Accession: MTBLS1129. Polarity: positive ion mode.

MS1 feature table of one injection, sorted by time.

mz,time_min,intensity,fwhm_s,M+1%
390.751,10.62,1.5e4,3,-
347.817,10.62,1.4e4,8,-
100.956,10.62,1.3e4,4,-
299.890,10.62,9.8e3,3,-
143.980,10.62,9.2e3,3,-
406.750,10.62,8.9e3,2,68
370.749,10.62,7.3e3,3,-
420.764,10.62,5.4e3,2,-
485.741,10.62,4.3e3,2,-
359.166,10.62,4.2e3,2,-
389.718,10.62,3.3e3,2,-
494.237,10.62,3.2e3,3,-
167.986,10.62,7.7e3,3,-
943.400,10.63,2.0e4,1,-
945.403,10.63,1.6e4,2,-
124.956,10.63,1.6e4,4,-
969.411,10.63,7.2e3,1,-
129.953,10.63,6.4e3,41,-
951.416,10.63,6.0e3,1,-
108.961,10.63,5.4e3,6,-
481.228,10.63,5.0e3,3,-
135.992,10.63,4.9e3,3,-
243.922,10.63,4.6e3,6,-
463.267,10.63,4.5e3,3,-
927.413,10.63,4.4e3,2,-
327.203,10.63,3.9e3,5,-
279.859,10.63,3.7e3,3,-
94.966,10.63,3.3e3,3,-
419.760,10.63,2.8e3,2,-
467.713,10.63,2.7e3,2,-
466.713,10.63,2.7e3,2,-
369.350,10.63,1.5e4,4,-
126.970,10.63,1.3e4,2,-
140.994,10.63,8.5e3,2,-
261.891,10.63,7.7e3,2,-
163.098,10.63,7.6e3,9,-
941.393,10.63,7.4e3,1,-
254.915,10.63,7.3e3,3,-
238.943,10.63,6.6e3,3,-
197.916,10.63,5.9e3,3,-
